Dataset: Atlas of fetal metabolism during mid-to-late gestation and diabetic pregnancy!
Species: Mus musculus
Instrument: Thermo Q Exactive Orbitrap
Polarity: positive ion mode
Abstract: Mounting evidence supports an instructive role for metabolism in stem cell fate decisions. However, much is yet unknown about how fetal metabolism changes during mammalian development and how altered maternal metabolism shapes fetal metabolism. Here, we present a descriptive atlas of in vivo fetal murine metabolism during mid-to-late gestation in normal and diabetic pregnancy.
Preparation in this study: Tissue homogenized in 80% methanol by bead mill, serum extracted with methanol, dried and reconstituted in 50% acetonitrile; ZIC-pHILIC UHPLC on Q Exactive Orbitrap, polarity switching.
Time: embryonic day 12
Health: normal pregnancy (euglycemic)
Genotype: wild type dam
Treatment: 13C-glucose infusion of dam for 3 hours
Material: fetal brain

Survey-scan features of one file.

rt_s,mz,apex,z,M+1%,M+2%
546,706.6535,1.9e4,-,-,-
546,166.0860,1.8e4,-,-,-
546,705.7937,1.7e4,-,-,-
546,276.0736,1.7e4,-,-,-
546,273.9534,1.6e4,-,-,-
546,218.1239,1.6e4,-,-,-
546,496.9687,1.5e4,-,-,-
546,284.1328,1.5e4,-,-,-
546,398.9923,1.4e4,-,-,-
546,309.0141,1.3e4,-,-,-
546,247.0471,1.3e4,-,-,-
546,210.0605,1.3e4,-,-,-
546,249.0456,1.2e4,-,-,-
546,118.1002,1.2e4,-,-,-
546,436.8643,1.1e4,-,-,-
546,286.0278,1.0e4,-,-,-
546,117.0658,9.2e3,-,-,-
550,618.0718,1.0e5,-,-,-
550,283.0179,7.9e4,1,21,-
550,227.2221,6.8e4,-,-,-
550,266.0495,4.3e4,-,-,-
550,358.8745,3.3e4,-,-,-
550,618.5732,2.8e4,-,-,-
550,281.2659,2.8e4,-,-,-
550,380.1105,2.7e4,-,-,-
550,296.2573,2.7e4,-,-,-
550,267.0563,2.6e4,-,-,-
550,706.5099,2.3e4,-,-,-
550,220.0573,2.1e4,-,-,-
550,193.9876,2.1e4,-,-,-
550,104.0426,1.8e4,-,-,-
550,455.0885,1.8e4,-,-,-
550,297.2891,1.8e4,-,-,-
550,360.1388,1.5e4,-,-,-
550,298.2731,1.5e4,-,-,-
550,281.0725,1.1e4,-,-,-
553,261.0361,1.7e5,1,23,14
553,171.0048,1.0e5,1,15,-
553,247.1028,8.6e4,-,-,-
553,204.0610,8.5e4,-,-,-
553,273.0359,7.5e4,-,-,-
553,500.0214,5.4e4,1,22,-
553,282.0995,5.2e4,-,-,-
553,188.0313,4.9e4,-,-,-
553,176.9610,4.6e4,-,-,-
553,240.9243,4.3e4,-,-,-
553,313.0281,4.0e4,-,-,-
553,192.9868,4.0e4,-,-,-
553,264.0463,3.7e4,-,-,-
553,174.0149,2.7e4,-,-,-
553,219.0049,2.7e4,-,-,-
553,274.0393,2.5e4,-,-,-
553,310.1118,2.3e4,-,-,-
553,157.0967,2.2e4,-,-,-
553,237.0152,2.1e4,-,-,-
553,380.8565,1.3e4,-,-,-
553,158.9216,1.0e4,-,-,-
553,126.1025,9.7e3,-,-,-
556,142.9478,4.9e4,-,-,-
556,408.1055,4.0e4,-,-,-
556,308.0732,3.4e4,-,-,-
556,303.0463,3.3e4,-,-,-
556,291.0464,3.0e4,-,-,-
556,219.0970,2.8e4,-,-,-
556,347.1658,2.8e4,-,-,-
556,203.0061,2.8e4,-,-,-
556,198.9428,2.6e4,-,-,-
556,346.1230,1.5e4,-,-,-
559,333.0585,1.3e5,-,-,-
559,231.0104,1.0e5,-,-,-
559,338.0137,4.3e4,-,-,-
559,246.9843,2.3e4,-,-,-
559,554.0762,2.0e4,-,-,-
559,321.0570,1.9e4,-,-,-
559,298.0214,1.8e4,-,-,-
559,592.0521,1.6e4,-,-,-
559,202.1067,1.0e4,-,-,-
559,187.0960,9.7e3,-,-,-
559,158.0961,9.4e3,-,-,-
562,590.1070,1.8e5,1,20,12
562,316.0320,9.0e4,-,-,-
562,589.0423,7.6e4,1,42,-
562,186.0157,6.6e4,-,-,-
562,665.0370,3.7e4,-,-,-
562,428.0779,3.0e4,-,-,-
562,333.0851,2.6e4,-,-,-
562,567.0600,2.3e4,-,-,-
562,198.0270,2.3e4,-,-,-
562,193.1330,2.0e4,-,-,-
562,319.1599,1.7e4,-,-,-
562,205.1178,1.6e4,-,-,-
562,212.1481,1.3e4,-,-,-
565,226.0550,1.7e5,-,-,-
565,587.0968,1.6e5,1,51,-
565,427.0938,8.9e4,-,-,-
565,366.0952,8.0e4,1,16,-
565,589.1037,6.7e4,-,-,-
565,337.1704,3.7e4,-,-,-
565,296.0601,1.9e4,-,-,-
565,408.0174,1.6e4,-,-,-
565,223.0956,1.6e4,-,-,-
565,365.1291,1.6e4,-,-,-
565,304.2471,1.3e4,-,-,-
565,173.1167,1.1e4,-,-,-
565,95.0606,1.1e4,-,-,-
569,212.0626,1.3e5,-,-,-
569,205.1542,6.4e4,-,-,-
569,212.1081,5.7e4,-,-,-
569,212.0516,5.7e4,-,-,-
569,405.1602,3.3e4,-,-,-
569,725.9228,3.2e4,-,-,-
569,649.0198,2.4e4,-,-,-
569,244.1897,1.7e4,-,-,-
569,221.9921,1.5e4,-,-,-
569,189.1480,1.4e4,-,-,-
569,647.9330,1.4e4,-,-,-
569,171.0996,1.3e4,-,-,-
569,643.9242,1.3e4,-,-,-
569,410.1825,1.1e4,-,-,-
569,337.1230,1.1e4,-,-,-
569,330.2013,1.1e4,-,-,-
572,621.4422,2.0e5,-,-,-
572,256.1646,1.4e5,1,13,-
572,180.0440,8.2e4,-,-,-
572,348.0690,8.1e4,1,19,-
572,318.1761,5.7e4,-,-,-
572,621.9435,4.6e4,-,-,-
572,605.9777,4.6e4,-,-,-
572,827.9203,3.7e4,-,-,-
572,538.0819,3.1e4,-,-,-
572,214.9704,2.6e4,-,-,-
572,828.5881,2.2e4,-,-,-
572,101.0711,1.9e4,-,-,-
572,622.0681,1.7e4,-,-,-
572,912.0024,1.7e4,-,-,-
572,291.1177,1.7e4,-,-,-
572,165.0672,1.6e4,-,-,-
572,182.0233,1.5e4,-,-,-
572,225.1224,1.4e4,-,-,-
572,242.1571,1.3e4,-,-,-
572,384.2194,1.2e4,-,-,-
572,262.1429,1.2e4,-,-,-
572,279.1006,1.1e4,-,-,-
572,427.0514,1.0e4,-,-,-
575,139.0175,2.3e5,1,6,-
575,621.3168,2.1e5,-,-,-
575,178.0535,2.1e5,-,-,-
575,134.0445,2.1e5,-,-,-
575,709.9327,2.0e5,1,7,-
575,710.0757,2.0e5,1,9,-
575,546.9972,1.9e5,1,25,14
575,212.1783,1.8e5,1,7,-
575,710.2191,1.6e5,-,-,-
575,513.0180,1.4e5,1,22,-
575,709.7895,1.4e5,1,12,-
575,364.0639,1.4e5,1,13,-
575,136.0614,1.3e5,1,9,-
575,621.5674,1.3e5,-,-,-
575,627.9465,1.2e5,1,28,16
575,179.0569,1.2e5,-,-,-
575,710.3624,8.9e4,-,-,-
575,586.9744,7.6e4,1,18,-
575,709.6459,7.0e4,1,69,-
575,212.0808,6.9e4,-,-,-
575,97.9915,6.1e4,-,-,-
575,710.5049,6.0e4,-,-,-
575,621.8177,5.5e4,-,-,-
575,135.0479,5.2e4,-,-,-
575,276.1948,5.0e4,-,-,-
575,576.0137,4.2e4,-,-,-
575,313.1744,4.0e4,-,-,-
575,508.3092,3.9e4,-,-,-
575,235.1167,3.5e4,-,-,-
575,180.0602,3.4e4,-,-,-
575,589.0075,3.4e4,-,-,-
575,567.9677,3.3e4,-,-,-
575,136.0512,3.2e4,-,-,-
575,532.9784,3.1e4,-,-,-
575,142.0859,2.5e4,-,-,-
575,425.0442,2.2e4,-,-,-
575,157.0280,2.2e4,-,-,-
575,244.1170,2.0e4,-,-,-
575,136.0560,2.0e4,-,-,-
575,534.9851,2.0e4,-,-,-
575,590.0280,1.8e4,-,-,-
575,126.9989,1.7e4,-,-,-
575,993.3026,1.6e4,-,-,-
575,290.0714,1.4e4,-,-,-
575,118.0685,1.3e4,-,-,-
575,226.1067,1.2e4,-,-,-
575,426.0475,1.2e4,-,-,-
575,417.1602,1.0e4,-,-,-
575,180.1014,9.6e3,-,-,-
578,212.0137,1.8e5,-,-,-
578,212.1049,1.6e5,-,-,-
578,621.1917,1.3e5,2,75,-
578,551.9507,7.2e4,1,36,17
578,319.1124,5.6e4,-,-,-
578,828.0868,5.0e4,3,85,-
578,212.1142,3.8e4,-,-,-
578,590.9863,2.7e4,-,-,-
578,545.9469,2.6e4,-,-,-
578,993.7031,2.4e4,-,-,-
578,159.0396,2.4e4,-,-,-
578,212.0714,2.3e4,-,-,-
578,280.1130,2.3e4,-,-,-
578,258.6619,2.3e4,-,-,-
578,195.9766,1.3e4,-,-,-
578,318.1537,1.1e4,-,-,-
578,166.0458,1.0e4,-,-,-
578,159.1489,8.5e3,-,-,-
581,242.6412,1.7e5,2,20,-
581,212.1754,1.7e5,1,8,-
581,261.0361,1.6e5,-,-,-
581,212.1258,1.5e5,-,-,-
581,225.0152,7.3e4,1,26,-
581,621.0659,5.1e4,-,-,-
581,212.1382,5.1e4,-,-,-
581,281.0727,4.3e4,-,-,-
581,257.1484,3.9e4,-,-,-
581,768.0302,3.2e4,-,-,-
581,284.0826,3.1e4,-,-,-
581,372.5436,2.4e4,-,-,-
581,141.1131,2.4e4,-,-,-
581,263.0428,2.2e4,-,-,-
581,267.0559,1.8e4,-,-,-
581,790.0010,1.6e4,-,-,-
581,228.0254,1.5e4,-,-,-
581,199.0322,1.4e4,-,-,-
581,229.1986,1.1e4,-,-,-
581,993.9034,1.1e4,-,-,-
581,426.9898,1.1e4,-,-,-
581,206.1019,1.0e4,-,-,-
581,325.1424,1.0e4,-,-,-
581,772.0387,1.0e4,-,-,-
581,118.1204,1.0e4,-,-,-
585,277.1020,1.8e5,1,16,-
585,744.0803,6.7e4,1,25,-
585,283.0179,3.7e4,-,-,-
585,221.1486,2.7e4,-,-,-
585,750.0669,2.6e4,-,-,-
585,145.0968,1.8e4,-,-,-
585,719.0880,1.7e4,-,-,-
585,622.4440,1.6e4,-,-,-
585,484.2748,1.4e4,-,-,-
585,351.0674,1.4e4,-,-,-
585,216.1225,8.0e3,-,-,-
588,529.9854,8.1e4,-,-,-
588,240.1415,5.5e4,-,-,-
588,828.2546,5.5e4,-,-,-
588,290.1447,5.3e4,-,-,-
588,394.0901,2.9e4,-,-,-
588,649.9287,2.5e4,-,-,-
588,247.0929,2.5e4,-,-,-
588,386.2303,1.8e4,-,-,-
588,567.9288,1.6e4,-,-,-
588,993.5033,1.5e4,-,-,-
588,158.0959,1.1e4,-,-,-
588,195.0646,1.0e4,-,-,-
591,276.1545,2.3e5,1,12,-
591,131.1177,1.8e5,1,13,24
591,212.1284,1.7e5,1,8,5
591,228.1951,6.3e4,-,-,-
591,305.2370,1.7e4,-,-,-
591,747.9061,1.1e4,-,-,-
591,114.0549,1.1e4,-,-,-
591,118.1002,1.0e4,-,-,-
594,631.1685,2.5e5,1,25,-
594,336.1388,9.2e4,-,-,-
594,252.1433,6.0e4,-,-,-
594,350.1544,5.3e4,-,-,-
594,516.1840,5.0e4,-,-,-
594,488.1625,4.6e4,-,-,-
594,287.0865,4.2e4,-,-,-
594,265.0551,3.8e4,-,-,-
594,146.9799,3.3e4,-,-,-
594,812.0904,1.9e4,-,-,-
594,655.1671,1.9e4,-,-,-
594,322.1232,1.9e4,-,-,-
594,424.1548,1.5e4,-,-,-
594,158.0441,1.5e4,-,-,-
594,240.9244,1.2e4,-,-,-
598,343.0526,1.8e5,1,15,6
598,404.0240,1.4e5,-,-,-
598,538.1661,1.3e5,1,22,-
598,475.2020,1.2e5,1,24,-
598,192.0498,1.0e5,-,-,-
598,142.9478,5.8e4,-,-,-
598,290.0972,5.5e4,-,-,-
598,186.9998,4.7e4,-,-,-
598,204.0266,2.4e4,-,-,-
598,349.0610,1.8e4,-,-,-
598,164.0079,1.7e4,-,-,-
601,315.1572,2.1e5,1,12,-
601,340.0794,6.7e4,-,-,-
601,366.1493,4.6e4,-,-,-
601,231.0368,3.8e4,-,-,-
601,262.1383,3.6e4,-,-,-
601,214.0104,3.4e4,-,-,-
601,342.2009,3.4e4,-,-,-
601,395.0851,3.3e4,-,-,-
601,206.0547,1.7e4,-,-,-
601,554.1401,1.6e4,-,-,-
601,218.1494,1.3e4,-,-,-
604,250.0500,1.0e5,-,-,-
604,147.1124,6.8e4,-,-,-
604,382.1990,5.7e4,1,15,-
604,399.1430,4.8e4,-,-,-
604,74.0969,2.4e4,-,-,-
607,212.0599,1.8e5,1,8,-
607,172.1157,1.2e5,-,-,-
607,194.1170,1.1e5,-,-,-
607,238.0371,7.2e4,-,-,-
607,612.9912,5.8e4,-,-,-
607,146.1648,4.9e4,-,-,-
607,824.2443,4.2e4,1,43,-
607,307.0638,4.0e4,-,-,-
607,246.1327,2.9e4,-,-,-
607,291.0815,2.9e4,-,-,-
607,176.0913,2.9e4,-,-,-
607,571.5644,2.0e4,-,-,-
607,171.0876,1.9e4,-,-,-
607,326.0557,1.8e4,-,-,-
607,367.1445,1.8e4,-,-,-
607,632.1304,1.8e4,-,-,-
607,104.0591,1.7e4,-,-,-
607,156.0547,1.5e4,-,-,-
607,320.1077,1.5e4,-,-,-
607,284.0520,1.5e4,-,-,-
607,339.1388,1.4e4,-,-,-
607,171.0530,1.4e4,-,-,-
607,623.4416,1.2e4,-,-,-
607,282.2205,1.1e4,-,-,-
607,189.1228,1.1e4,-,-,-
607,264.1585,1.0e4,-,-,-
607,240.1700,8.6e3,-,-,-
607,354.2835,8.6e3,-,-,-
607,171.1713,8.0e3,-,-,-
611,669.0765,1.2e5,1,49,55
611,651.1102,5.8e4,1,37,-
611,919.2321,4.9e4,1,85,-
611,930.2223,4.2e4,2,96,-
611,484.1146,2.7e4,-,-,-
611,153.2875,2.1e4,-,-,-
611,968.2203,2.1e4,-,-,-
611,349.1341,1.7e4,-,-,-
611,877.6402,1.6e4,-,-,-
611,439.2094,1.3e4,-,-,-
611,468.2422,1.2e4,-,-,-
611,193.0944,1.1e4,-,-,-
614,746.0953,1.1e5,1,26,-
614,537.0971,1.1e5,2,47,-
614,590.0871,8.3e4,1,23,-
614,213.0937,8.1e4,-,-,-
614,613.1967,8.0e4,-,-,-
614,104.1177,7.1e4,-,-,-
614,657.1202,4.3e4,-,-,-
614,355.0175,4.3e4,-,-,-
614,556.1359,4.2e4,-,-,-
614,278.5717,2.1e4,-,-,-
614,827.7520,1.9e4,-,-,-
614,212.1419,1.4e4,-,-,-
614,184.0986,1.3e4,-,-,-
614,154.0858,1.1e4,-,-,-
617,612.1253,2.1e5,-,-,-
617,204.1469,6.0e4,-,-,-
617,203.1178,3.4e4,-,-,-
617,188.1151,3.3e4,-,-,-
617,203.0721,2.7e4,-,-,-
617,375.2222,2.1e4,-,-,-
617,467.9949,1.9e4,-,-,-
617,195.0246,1.8e4,-,-,-
617,749.0760,1.4e4,-,-,-
617,141.0906,1.1e4,-,-,-
617,143.1175,1.0e4,-,-,-
617,200.1831,8.8e3,-,-,-
620,263.0863,2.1e5,1,11,-
620,711.1239,1.9e5,1,25,18
620,104.0785,1.5e5,1,6,-
620,273.1468,1.0e5,-,-,-
620,733.1054,7.8e4,1,28,-
620,104.0923,5.5e4,-,-,-
620,245.0759,2.9e4,-,-,-
620,206.1515,2.5e4,-,-,-
620,301.1513,2.5e4,-,-,-
620,300.1907,2.2e4,-,-,-
624,249.0708,4.8e4,-,-,-
624,168.9892,1.1e4,-,-,-
627,104.0960,2.4e5,1,5,-
627,104.1195,1.9e5,1,6,11
627,104.1034,1.2e5,-,-,-
627,104.0800,1.2e5,1,7,-
627,248.0755,1.2e5,-,-,-
627,142.9382,7.7e4,-,-,-
627,104.1022,4.2e4,-,-,-
627,104.1140,3.8e4,-,-,-
627,137.9828,3.6e4,-,-,-
627,104.0993,3.6e4,-,-,-
627,203.1830,3.2e4,-,-,-
627,148.0964,2.3e4,-,-,-
